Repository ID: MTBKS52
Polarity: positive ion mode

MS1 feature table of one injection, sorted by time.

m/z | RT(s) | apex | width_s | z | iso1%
470.473 | 923 | 1.4e1 | 12 | - | -
145.954 | 923 | 4.9e1 | 5 | - | -
534.495 | 923 | 4.4e1 | 10 | - | -
620.607 | 923 | 2.8e1 | 4 | - | -
539.527 | 923 | 2.1e1 | 5 | - | -
650.637 | 923 | 2.0e1 | 3 | - | -
499.490 | 923 | 1.2e1 | 3 | - | -
566.562 | 924 | 4.7e1 | 14 | - | -
165.994 | 924 | 4.7e1 | 3 | - | -
524.516 | 924 | 3.9e1 | 4 | - | -
526.524 | 924 | 3.6e1 | 4 | - | -
494.813 | 924 | 3.1e1 | 7 | - | -
525.519 | 924 | 2.4e1 | 3 | - | -
561.508 | 924 | 1.4e1 | 8 | - | -
704.700 | 924 | 1.3e1 | 5 | - | -
546.492 | 924 | 2.3e1 | 4 | - | -
660.630 | 924 | 2.2e1 | 3 | - | -
453.789 | 925 | 4.3e1 | 7 | - | -
607.594 | 925 | 2.4e1 | 8 | - | -
537.516 | 925 | 2.1e1 | 8 | - | -
553.553 | 925 | 1.9e1 | 3 | - | -
101.970 | 925 | 1.5e1 | 6 | - | -
136.022 | 925 | 1.2e1 | 7 | - | -
338.335 | 925 | 3.0e1 | 5 | - | -
313.897 | 925 | 1.8e1 | 5 | - | -
124.965 | 925 | 1.7e1 | 9 | - | -
549.506 | 925 | 1.7e1 | 3 | - | -
427.308 | 925 | 1.3e1 | 5 | - | -
371.268 | 925 | 1.1e1 | 6 | - | -
604.578 | 926 | 3.9e1 | 6 | - | -
588.541 | 926 | 3.8e1 | 9 | - | -
594.592 | 926 | 3.8e1 | 8 | - | -
642.599 | 926 | 2.0e1 | 6 | - | -
575.541 | 926 | 1.9e1 | 3 | - | -
141.957 | 926 | 4.8e1 | 4 | - | -
622.615 | 926 | 3.4e1 | 3 | - | -
648.631 | 926 | 3.1e1 | 3 | - | -
207.017 | 926 | 1.1e1 | 5 | - | -
165.989 | 927 | 3.8e1 | 5 | - | -
620.595 | 927 | 3.5e1 | 4 | - | -
138.984 | 927 | 2.8e1 | 4 | - | -
676.652 | 927 | 2.1e1 | 7 | - | -
628.565 | 927 | 2.0e1 | 6 | - | -
528.540 | 927 | 1.7e1 | 12 | - | -
649.661 | 927 | 1.6e1 | 5 | - | -
520.492 | 927 | 2.9e1 | 4 | - | -
508.488 | 927 | 2.5e1 | 6 | - | -
117.960 | 927 | 1.9e1 | 9 | - | -
492.450 | 927 | 1.6e1 | 5 | - | -
336.313 | 927 | 1.2e1 | 7 | - | -
702.687 | 927 | 1.1e1 | 4 | - | -
636.636 | 928 | 3.6e1 | 12 | - | -
182.191 | 928 | 2.2e1 | 12 | - | -
114.014 | 928 | 2.1e1 | 16 | - | -
611.608 | 928 | 1.9e1 | 5 | - | -
100.962 | 928 | 1.6e1 | 7 | - | -
525.511 | 928 | 1.5e1 | 6 | - | -
383.269 | 928 | 1.1e1 | 6 | - | -
602.566 | 928 | 3.5e1 | 8 | - | -
146.980 | 928 | 3.3e1 | 20 | - | -
662.644 | 928 | 3.2e1 | 5 | - | -
496.485 | 928 | 2.7e1 | 7 | - | -
560.518 | 929 | 3.5e1 | 9 | - | -
101.009 | 929 | 3.3e1 | 17 | - | -
664.684 | 929 | 2.0e1 | 4 | - | -
609.354 | 929 | 1.4e1 | 4 | - | -
128.954 | 929 | 1.0e1 | 6 | - | -
550.524 | 930 | 4.7e1 | 8 | - | -
590.563 | 930 | 4.4e1 | 13 | - | -
245.881 | 930 | 4.1e1 | 14 | - | -
580.580 | 930 | 3.6e1 | 3 | - | -
620.608 | 930 | 3.3e1 | 5 | - | -
574.529 | 930 | 3.0e1 | 14 | - | -
523.507 | 930 | 1.8e1 | 5 | - | -
441.327 | 930 | 1.6e1 | 6 | - | -
527.534 | 930 | 1.6e1 | 10 | - | -
658.625 | 930 | 2.4e1 | 4 | - | -
603.568 | 930 | 2.0e1 | 5 | - | -
547.504 | 930 | 1.6e1 | 7 | - | -
136.026 | 930 | 1.3e1 | 6 | - | -
639.156 | 930 | 1.2e1 | 4 | - | -
520.480 | 931 | 2.4e1 | 12 | - | -
600.557 | 931 | 2.1e1 | 4 | - | -
156.997 | 931 | 2.0e1 | 5 | - | -
642.581 | 931 | 1.9e1 | 5 | - | -
401.283 | 931 | 1.7e1 | 5 | - | -
113.519 | 931 | 1.3e1 | 2 | - | -
717.190 | 931 | 9.1e0 | 5 | - | -
494.474 | 931 | 2.2e1 | 4 | - | -
577.559 | 931 | 1.9e1 | 3 | - | -
675.655 | 931 | 1.5e1 | 6 | - | -
592.575 | 932 | 4.9e1 | 4 | - | -
608.610 | 932 | 4.9e1 | 5 | - | -
524.509 | 932 | 4.5e1 | 3 | - | -
646.628 | 932 | 2.6e1 | 3 | - | -
688.669 | 932 | 2.0e1 | 6 | - | -
149.028 | 932 | 1.1e1 | 5 | - | -
663.473 | 932 | 7.1e0 | 4 | - | -
574.522 | 932 | 3.8e1 | 9 | - | -
453.784 | 932 | 2.9e1 | 4 | - | -
607.601 | 932 | 2.2e1 | 4 | - | -
244.887 | 932 | 1.8e1 | 7 | - | -
105.957 | 932 | 1.1e1 | 10 | - | -
158.965 | 933 | 2.0e1 | 4 | - | -
611.640 | 933 | 1.3e1 | 5 | - | -
380.321 | 933 | 1.2e1 | 4 | - | -
124.086 | 933 | 8.1e0 | 5 | - | -
564.549 | 933 | 5.1e1 | 13 | - | -
580.572 | 933 | 5.0e1 | 6 | - | -
562.527 | 933 | 4.6e1 | 5 | - | -
526.534 | 933 | 3.6e1 | 4 | - | -
534.503 | 933 | 3.1e1 | 11 | - | -
623.629 | 933 | 2.3e1 | 9 | - | -
100.958 | 933 | 1.8e1 | 11 | - | -
648.630 | 934 | 3.0e1 | 3 | - | -
114.018 | 934 | 2.9e1 | 11 | - | -
103.956 | 934 | 1.8e1 | 9 | - | -
527.519 | 934 | 1.7e1 | 3 | - | -
561.514 | 934 | 1.6e1 | 5 | - | -
101.966 | 934 | 1.4e1 | 5 | - | -
102.081 | 934 | 9.1e0 | 4 | - | -
726.663 | 934 | 9.1e0 | 6 | - | -
165.992 | 934 | 4.0e1 | 8 | - | -
482.450 | 934 | 2.9e1 | 5 | - | -
662.663 | 934 | 2.5e1 | 6 | - | -
593.563 | 934 | 2.4e1 | 7 | - | -
492.452 | 934 | 1.5e1 | 9 | - | -
102.509 | 934 | 1.0e1 | 7 | - | -
484.380 | 934 | 9.1e0 | 3 | - | -
125.972 | 934 | 7.8e0 | 3 | - | -
300.894 | 934 | 7.1e0 | 3 | - | -
520.488 | 935 | 3.3e1 | 13 | - | -
602.579 | 935 | 2.8e1 | 4 | - | -
616.571 | 935 | 2.7e1 | 5 | - | -
614.574 | 935 | 2.7e1 | 4 | - | -
581.574 | 935 | 2.6e1 | 9 | - | -
430.326 | 935 | 6.1e0 | 5 | - | -
660.634 | 935 | 2.7e1 | 6 | - | -
586.527 | 935 | 2.7e1 | 13 | - | -
664.657 | 935 | 2.3e1 | 9 | - | -
699.635 | 935 | 7.1e0 | 4 | - | -
590.562 | 936 | 4.3e1 | 2 | - | -
606.595 | 936 | 3.9e1 | 8 | - | -
624.636 | 936 | 3.2e1 | 6 | - | -
113.970 | 936 | 2.6e1 | 6 | - | -
556.573 | 936 | 2.6e1 | 4 | - | -
614.552 | 936 | 2.2e1 | 3 | - | -
102.130 | 936 | 1.5e1 | 5 | - | -
676.639 | 936 | 1.9e1 | 6 | - | -
621.611 | 936 | 1.9e1 | 4 | - | -
615.540 | 936 | 1.7e1 | 7 | - | -
336.323 | 936 | 1.0e1 | 3 | - | -
223.987 | 937 | 4.5e1 | 6 | - | -
622.615 | 937 | 4.2e1 | 5 | - | -
605.584 | 937 | 2.3e1 | 4 | - | -
927.228 | 937 | 2.0e1 | 16 | - | -
674.643 | 937 | 1.9e1 | 5 | - | -
700.666 | 937 | 1.8e1 | 5 | - | -
715.185 | 937 | 1.5e1 | 5 | - | -
726.687 | 937 | 7.1e0 | 7 | - | -
357.264 | 937 | 2.4e1 | 5 | - | -
686.657 | 937 | 2.3e1 | 7 | - | -
692.692 | 937 | 2.0e1 | 4 | - | -
521.485 | 937 | 1.9e1 | 9 | - | -
113.963 | 937 | 1.7e1 | 4 | - | -
633.616 | 937 | 1.7e1 | 5 | - | -
576.544 | 938 | 4.7e1 | 8 | - | -
534.503 | 938 | 3.5e1 | 4 | - | -
650.655 | 938 | 3.3e1 | 12 | - | -
532.494 | 938 | 2.1e1 | 4 | - | -
597.612 | 938 | 1.8e1 | 6 | - | -
693.701 | 938 | 1.6e1 | 4 | - | -
486.495 | 938 | 1.4e1 | 4 | - | -
531.468 | 938 | 1.0e1 | 3 | - | -
110.520 | 938 | 9.1e0 | 2 | - | -
596.622 | 938 | 5.1e1 | 4 | - | -
568.587 | 938 | 4.2e1 | 6 | - | -
562.540 | 938 | 3.6e1 | 4 | - | -
620.597 | 938 | 3.5e1 | 3 | - | -
482.467 | 938 | 3.1e1 | 8 | - | -
528.549 | 938 | 2.5e1 | 5 | - | -
117.962 | 938 | 1.6e1 | 4 | - | -
443.344 | 938 | 1.4e1 | 6 | - | -
163.989 | 938 | 1.3e1 | 6 | - | -
626.661 | 938 | 1.1e1 | 11 | - | -
594.597 | 939 | 5.0e1 | 7 | - | -
145.958 | 939 | 3.7e1 | 9 | - | -
574.533 | 939 | 3.6e1 | 5 | - | -
623.618 | 939 | 2.5e1 | 10 | - | -
677.648 | 939 | 1.7e1 | 5 | - | -
645.625 | 939 | 1.3e1 | 4 | - | -
167.986 | 939 | 1.1e1 | 9 | - | -
639.162 | 939 | 1.0e1 | 7 | - | -
540.547 | 939 | 4.2e1 | 11 | - | -
551.533 | 939 | 2.7e1 | 12 | - | -
494.466 | 939 | 2.4e1 | 9 | - | -
690.672 | 939 | 1.8e1 | 4 | - | -
536.518 | 940 | 5.2e1 | 12 | - | -
453.784 | 940 | 3.1e1 | 5 | - | -
586.535 | 940 | 2.8e1 | 8 | - | -
